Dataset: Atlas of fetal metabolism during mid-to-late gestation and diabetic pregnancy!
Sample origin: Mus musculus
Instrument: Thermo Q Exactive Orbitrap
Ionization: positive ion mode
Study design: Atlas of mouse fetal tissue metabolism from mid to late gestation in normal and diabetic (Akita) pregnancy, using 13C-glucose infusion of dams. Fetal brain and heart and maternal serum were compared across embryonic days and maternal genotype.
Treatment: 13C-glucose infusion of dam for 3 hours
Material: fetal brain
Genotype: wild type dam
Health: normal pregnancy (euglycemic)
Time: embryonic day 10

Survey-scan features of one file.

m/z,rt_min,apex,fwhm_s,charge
190.1432,0.29,4.9e3,30,-
627.1128,0.29,4.7e3,27,-
224.0907,0.29,4.2e3,37,-
212.0541,0.35,9.6e3,17,-
371.0278,0.35,5.6e3,64,-
218.1097,0.35,5.0e3,17,-
110.0600,0.35,4.8e3,20,-
231.0498,0.40,4.8e3,31,-
201.1478,0.46,5.2e3,54,-
232.1898,0.46,5.0e3,20,-
215.1381,0.51,4.2e3,23,-
526.4291,0.57,4.6e3,54,-
196.1172,0.63,5.4e3,41,-
166.0639,0.63,4.8e3,30,-
298.2728,0.68,4.8e3,27,-
148.0340,0.74,4.6e3,37,-
212.1208,0.80,1.2e4,34,-
91.0544,0.80,5.5e3,24,-
204.1590,0.80,4.7e3,61,-
240.1220,0.80,4.6e3,27,-
143.0698,0.80,4.3e3,31,-
212.1302,0.86,4.3e4,30,-
211.1433,0.86,5.8e3,51,-
201.1844,0.86,5.3e3,51,-
210.1848,0.86,4.8e3,31,-
171.1199,1.03,8.1e3,27,-
194.1533,1.03,7.9e3,30,-
135.1164,1.03,6.3e3,44,-
234.1151,1.03,5.9e3,24,-
394.0443,1.03,5.8e3,30,-
292.0344,1.03,5.7e3,64,-
117.1385,1.03,5.3e3,27,-
283.1017,1.03,5.3e3,61,-
245.2101,1.03,5.1e3,37,-
265.1647,1.03,4.9e3,20,-
171.1041,1.08,5.9e3,34,-
208.0008,1.08,5.0e3,54,-
211.0959,1.08,4.5e3,27,-
139.0861,1.08,4.2e3,37,-
212.0537,1.14,1.7e4,27,-
257.0985,1.14,4.6e3,54,-
166.0639,1.14,4.3e3,20,-
212.1764,1.19,2.5e4,17,-
212.1142,1.19,2.2e4,20,-
118.0723,1.19,5.7e3,37,-
177.0852,1.19,4.5e3,24,-
840.5725,1.41,2.4e5,14,-
87.1751,1.46,2.9e5,22,-
752.5550,1.46,2.6e5,34,-
509.2770,1.46,2.3e5,14,-
89.6178,1.46,1.6e5,17,-
778.5344,1.50,3.1e5,17,-
792.5865,1.50,2.8e5,11,-
334.7284,1.50,2.5e5,17,-
744.5857,1.50,2.5e5,28,-
87.3991,1.50,2.4e5,17,-
78.5033,1.50,2.4e5,31,-
81.1699,1.50,2.2e5,22,-
102.0630,1.50,1.9e5,17,-
526.4293,1.55,3.1e5,14,-
283.1564,1.55,3.0e5,25,-
81.6179,1.55,2.9e5,31,-
308.2937,1.55,2.8e5,20,-
416.2263,1.55,2.8e5,11,-
444.3305,1.55,2.7e5,25,-
331.2830,1.55,2.6e5,45,-
420.3451,1.55,2.5e5,14,-
281.2479,1.55,2.4e5,28,-
133.1007,1.55,2.3e5,34,-
556.4395,1.55,2.3e5,22,-
397.2570,1.55,2.1e5,22,-
84.0605,1.55,1.9e5,11,-
292.2833,1.59,3.0e5,25,-
296.2939,1.59,3.0e5,22,-
468.3880,1.59,2.9e5,28,-
512.4146,1.59,2.7e5,19,-
210.1846,1.59,2.6e5,25,-
794.5654,1.59,2.2e5,22,-
118.0649,1.64,3.2e5,20,-
440.3203,1.64,3.1e5,14,-
377.3440,1.64,3.1e5,34,-
709.5434,1.64,2.7e5,28,-
424.3616,1.64,2.7e5,31,-
240.2312,1.64,2.5e5,22,-
141.1363,1.64,2.5e5,20,-
299.2484,1.64,2.4e5,17,-
121.1009,1.64,2.4e5,37,-
135.1163,1.64,2.4e5,11,-
334.2493,1.64,2.1e5,22,-
557.5028,1.64,2.0e5,22,-
392.3356,1.68,3.1e5,28,-
254.2471,1.68,2.8e5,31,-
261.2205,1.68,2.8e5,17,-
196.1690,1.68,2.7e5,28,-
70.8197,1.68,2.3e5,31,-
121.0637,1.73,3.1e5,25,-
563.6208,1.73,2.9e5,14,-
239.1634,1.73,2.7e5,14,-
274.0828,1.73,2.5e5,14,-
280.3868,1.73,2.5e5,28,-
338.2653,1.73,2.4e5,25,-
279.2308,1.73,2.3e5,19,-
332.2781,1.73,2.1e5,17,-
500.4576,1.73,2.0e5,11,-
214.1794,1.78,3.1e5,23,-
123.0802,1.78,2.9e5,17,-
191.1634,1.78,2.4e5,34,-
211.1320,1.78,2.1e5,17,-
141.0905,1.78,2.1e5,23,-
229.1427,1.78,1.6e5,20,-
288.2345,1.83,3.2e5,28,-
191.1270,1.83,3.1e5,17,-
371.3253,1.83,3.0e5,12,-
432.2788,1.83,3.0e5,12,-
171.1009,1.83,2.9e5,25,-
172.1690,1.83,2.6e5,20,-
228.1587,1.83,2.5e5,23,-
450.1739,1.83,2.5e5,14,-
332.3146,1.83,2.3e5,14,-
213.1477,1.83,1.9e5,28,-
169.0853,1.83,1.7e5,17,-
494.3220,1.83,1.7e5,17,-
269.1275,1.87,2.7e5,23,-
263.1722,1.87,2.7e5,17,-
182.1535,1.87,2.6e5,31,-
619.1612,1.87,2.3e5,17,-
274.1638,1.87,1.7e5,14,-
238.1194,1.92,3.0e5,17,-
230.1742,1.92,2.6e5,8,-
250.2003,1.92,2.2e5,11,-
226.1428,1.97,2.8e5,17,-
196.0961,1.97,2.7e5,11,-
219.1121,1.97,2.3e5,11,-
183.1011,1.97,2.2e5,17,-
167.1061,1.97,2.0e5,20,-
201.1118,1.97,1.5e5,21,-
138.1273,2.02,3.0e5,14,-
186.1117,2.02,2.9e5,14,-
223.1532,2.02,2.1e5,17,-
143.1062,2.02,2.1e5,27,-
203.1383,2.02,1.9e5,14,-
232.1533,2.02,1.8e5,29,-
260.1847,2.06,2.9e5,24,-
124.0866,2.06,2.1e5,24,-
395.3617,2.06,1.9e5,12,-
172.1156,2.06,1.9e5,74,-
188.1471,2.06,1.6e5,21,-
304.2105,2.11,1.6e5,56,-
383.3251,2.11,1.3e5,40,-
125.0707,2.11,1.0e5,21,-
342.3099,2.16,2.6e5,51,-
162.1120,2.16,1.5e5,34,-
460.2806,2.16,1.1e5,16,-
311.3044,2.16,1.0e5,25,-
360.3175,2.16,7.2e4,37,-
157.0854,2.16,6.1e4,59,-
282.2409,2.21,2.7e5,16,-
173.1280,2.21,2.7e5,31,-
353.2649,2.21,2.3e5,37,-
168.1224,2.21,2.0e5,34,-
197.0928,2.21,1.7e5,28,-
207.1583,2.21,7.5e4,31,-
151.0960,2.26,2.4e5,43,-
172.0962,2.26,1.5e5,62,-
100.0758,2.26,8.5e4,40,-
223.0957,2.26,6.3e4,22,-
198.0818,2.26,6.2e4,12,-
156.1014,2.32,1.5e5,78,-
301.1057,2.32,1.4e5,37,-
296.0975,2.32,9.8e4,35,-
303.1124,2.32,8.5e4,31,-
579.3663,2.32,8.3e4,28,-
134.0808,2.32,7.1e4,28,-
146.0718,2.32,6.3e4,50,-
131.0699,2.32,5.5e4,38,-
302.1586,2.32,5.4e4,25,-
216.1224,2.32,4.5e4,44,-
120.0555,2.37,2.6e5,19,-
272.2938,2.37,1.2e5,44,-
234.1328,2.37,1.1e5,75,-
218.1744,2.37,1.0e5,41,-
190.0492,2.37,8.6e4,44,-
302.1090,2.37,6.5e4,31,-
207.1228,2.37,5.1e4,60,-
238.1066,2.37,4.7e4,19,-
192.0683,2.42,2.7e5,50,-
282.4027,2.42,1.2e5,16,-
132.1016,2.42,7.6e4,35,-
161.0704,2.42,5.3e4,22,-
226.1276,2.42,4.3e4,41,-
235.1170,2.42,4.1e4,41,-
178.0605,2.42,3.9e4,22,-
136.0612,2.47,1.4e5,41,-
123.0403,2.47,6.6e4,28,-
214.2522,2.47,4.9e4,22,-
187.0959,2.47,4.4e4,22,-
166.0858,2.47,3.1e4,31,-
240.1431,2.53,3.0e5,47,1
300.0915,2.53,1.4e5,41,-
245.0987,2.53,1.1e5,38,-
